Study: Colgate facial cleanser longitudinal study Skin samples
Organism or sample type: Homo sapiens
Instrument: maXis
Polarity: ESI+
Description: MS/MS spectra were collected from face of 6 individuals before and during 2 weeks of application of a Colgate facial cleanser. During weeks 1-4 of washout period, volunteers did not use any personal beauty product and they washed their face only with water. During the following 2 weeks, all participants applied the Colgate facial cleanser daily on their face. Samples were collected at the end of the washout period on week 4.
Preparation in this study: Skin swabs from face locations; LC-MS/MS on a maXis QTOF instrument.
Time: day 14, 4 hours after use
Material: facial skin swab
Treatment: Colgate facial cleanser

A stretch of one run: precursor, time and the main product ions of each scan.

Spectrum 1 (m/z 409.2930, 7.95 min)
MAJOR (33-100%): 409.293 407.313
MODERATE (8-33%): 189.166 159.108 160.115 123.116 97.104 285.242 367.187 280.129

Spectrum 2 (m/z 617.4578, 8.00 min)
MAJOR (33-100%): 617.455 615.442
MODERATE (8-33%): 317.177 615.579 181.089 287.203 203.125 350.180 614.453 296.177

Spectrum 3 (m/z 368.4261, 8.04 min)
MAJOR (33-100%): 368.422
MODERATE (8-33%): 324.327
MINOR (0-8%): 351.320 213.156 331.342 366.295 139.109 258.233 122.101 248.135

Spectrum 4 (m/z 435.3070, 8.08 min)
MAJOR (33-100%): 435.306
MODERATE (8-33%): 433.328
MINOR (0-8%): 235.092 352.198 418.237 433.423 207.205 299.207 433.253 247.099

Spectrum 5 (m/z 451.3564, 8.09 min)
MAJOR (33-100%): 123.040 203.173 108.093 99.083 93.068 391.356 204.177 262.191 159.125 213.126

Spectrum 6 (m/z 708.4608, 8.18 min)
MAJOR (33-100%): 708.459
MODERATE (8-33%): 706.472 705.443 177.109 188.108 705.988 705.504 333.192 698.487
MINOR (0-8%): 622.037

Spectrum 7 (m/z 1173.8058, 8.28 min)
MAJOR (33-100%): 1173.802
MINOR (0-8%): 600.453 746.080 772.494 810.529 369.125 637.477 1170.853 492.298 543.261

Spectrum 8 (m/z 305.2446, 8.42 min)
MAJOR (33-100%): 91.056 255.872 249.096 263.118
MODERATE (8-33%): 303.311

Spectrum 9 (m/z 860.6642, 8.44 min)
MAJOR (33-100%): 860.657
MODERATE (8-33%): 469.285 133.087 89.056 470.300 177.110 265.173 799.605 801.620
MINOR (0-8%): 291.192

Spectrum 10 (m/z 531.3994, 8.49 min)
MAJOR (33-100%): 117.091 175.133 173.153 115.112 233.174
MODERATE (8-33%): 291.214 115.074
MINOR (0-8%): 234.180 349.258 118.095

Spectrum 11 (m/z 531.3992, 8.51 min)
MAJOR (33-100%): 117.091 115.112 175.133 173.153 233.175
MODERATE (8-33%): 291.216 176.137 234.180 115.075 349.263

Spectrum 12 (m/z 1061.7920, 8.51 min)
MAJOR (33-100%): 173.154 231.195
MODERATE (8-33%): 1061.789 249.206 115.111 289.235 307.251 174.158 347.278 117.091
